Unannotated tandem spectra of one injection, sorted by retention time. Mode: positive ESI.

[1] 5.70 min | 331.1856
111.042,12  148.052,13  150.037,9  151.142,11  207.111,7  212.212,9  216.117,7  225.101,3  233.124,10  239.202,7  241.960,7  255.223,10  295.233,11  307.028,8  309.080,10  331.189,100

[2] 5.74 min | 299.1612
110.104,8  190.064,5  239.109,4  257.240,6  275.262,6  282.278,33  283.280,5  283.302,3  295.085,1  297.126,3  299.157,100

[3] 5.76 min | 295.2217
197.119,44  217.005,30  220.180,62  221.111,100  233.113,44  233.200,49  255.238,66  277.173,52  293.248,95

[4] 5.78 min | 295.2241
231.216,11  237.100,12  261.207,8  293.168,11  293.219,13  295.223,100

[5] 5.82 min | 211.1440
99.045,3  149.059,1  155.078,4  180.914,1  183.150,11  211.141,100

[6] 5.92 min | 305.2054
180.897,9  213.237,3  232.144,10  235.048,10  258.086,11  289.105,12  305.208,100

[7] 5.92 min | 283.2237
110.086,27  125.085,19  163.143,20  165.125,23  219.115,21  225.129,27  237.214,34  258.073,22  265.147,34  265.218,100  266.099,14  266.219,21  267.200,19  267.246,12

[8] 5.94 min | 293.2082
97.036,9  197.120,8  227.176,8  228.171,10  233.135,6  233.176,9  235.155,8  264.209,6  277.216,8  291.241,17  293.207,100

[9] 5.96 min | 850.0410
198.905,7  234.962,9  247.925,7  248.910,9  287.967,8  340.920,8  372.750,7  403.066,10  503.950,7  536.923,7  543.970,11  561.914,7  564.948,9  580.906,7  583.965,9  617.984,7  675.999,12  807.996,100  808.133,7  809.011,22  809.980,9  850.050,37

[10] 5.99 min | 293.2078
101.062,16  161.100,14  218.844,5  221.095,11  221.127,27  249.225,20  277.166,13  291.142,10  293.206,100

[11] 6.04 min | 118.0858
91.048,27  118.088,100

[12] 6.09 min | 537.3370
177.051,9  177.983,7  236.999,9  239.190,2  245.100,6  265.061,5  293.196,7  303.108,5  309.075,5  339.056,8  409.723,10  423.238,8  424.986,5  443.117,6  450.035,6  455.933,5  477.040,7  535.443,6  537.343,100

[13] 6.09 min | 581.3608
203.109,12  214.873,5  217.125,6  244.126,11  266.071,10  284.095,8  295.228,14  303.168,13  331.177,8  369.930,15  374.841,14  378.939,11  390.060,7  411.136,7  412.715,10  577.216,4  578.363,9  579.152,14  581.369,100

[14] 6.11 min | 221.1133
91.052,8  131.047,6  133.094,13  137.098,8  161.040,12  161.096,100  162.097,25  175.101,8  176.116,5  203.104,19  221.113,31

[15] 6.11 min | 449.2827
126.091,9  158.960,9  199.063,10  279.204,18  327.180,4  327.707,4  359.182,11  447.430,11  449.288,100

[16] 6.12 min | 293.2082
161.101,60  162.092,24  164.884,13  179.113,53  249.184,100  259.210,63  264.173,40  275.204,58  277.213,81

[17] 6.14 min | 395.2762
110.083,19  173.129,18  183.083,20  211.139,21  214.079,18  232.907,10  263.983,13  266.113,12  270.073,15  290.006,10  307.150,16  331.969,13  337.849,5  352.173,15  354.180,7  389.220,10  395.282,100

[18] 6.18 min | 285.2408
109.106,22  125.133,12  169.153,10  171.116,10  175.138,7  190.075,10  207.210,10  211.098,14  222.232,8  243.291,9  249.228,12  251.190,11  267.234,23  268.201,10  280.173,4  285.238,100

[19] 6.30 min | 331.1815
129.105,20  209.195,18  217.188,27  218.059,17  236.877,11  259.078,17  275.126,37  290.008,24  296.097,11  329.154,15  329.262,15  331.177,100

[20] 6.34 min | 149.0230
121.028,22  149.023,100

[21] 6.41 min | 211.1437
86.094,10  87.096,4  116.085,8  183.113,9  211.140,100

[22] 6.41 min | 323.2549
199.166,9  283.019,4  283.241,8  303.206,8  317.092,7  321.163,6  323.253,100

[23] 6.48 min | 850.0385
175.986,7  217.086,6  227.927,7  228.915,7  235.977,8  238.942,6  255.984,9  277.901,7  299.923,10  300.902,6  419.965,7  431.959,7  452.931,7  523.950,13  543.947,11  546.867,6  675.955,11  675.991,10  807.968,46  808.012,100  808.999,41  850.050,26

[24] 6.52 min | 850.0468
236.950,8  245.120,11  245.940,7  256.967,7  268.904,7  288.011,8  329.974,8  341.905,7  360.182,10  368.982,7  431.953,11  432.944,10  469.966,8  523.927,8  563.956,8  655.945,7  675.940,7  675.983,20  808.007,100  808.997,30  810.985,7  850.048,85

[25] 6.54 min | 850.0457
227.938,6  228.971,7  233.100,6  319.940,7  325.229,7  345.943,8  356.970,7  412.937,6  430.926,8  448.840,6  544.985,8  550.961,6  563.933,6  563.974,7  675.977,14  695.959,8  807.790,7  808.014,100  808.949,7  808.996,28  850.037,11  850.048,15

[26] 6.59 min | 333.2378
80.947,23  138.906,18  240.261,27  312.256,20  327.081,16  333.237,100

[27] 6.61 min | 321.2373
125.135,13  252.175,8  299.080,6  321.234,100

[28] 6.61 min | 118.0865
117.961,13  118.063,16  118.086,100  118.314,5

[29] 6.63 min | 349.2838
122.083,24  128.110,20  249.085,5  249.312,8  274.840,21  303.279,20  331.278,20  332.285,17  334.303,19  349.280,100

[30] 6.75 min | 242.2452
159.067,11  197.068,10  197.129,7  242.244,100

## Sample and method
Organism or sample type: Staphylococcus saprophyticus
Instrument: maXis
Extract: methanol
Medium: Tryptic Soy Broth
Setting: healthy human skin isolate
Material: bacterial culture supernatant extract
Title: Staphylococcus healthy skin isolates
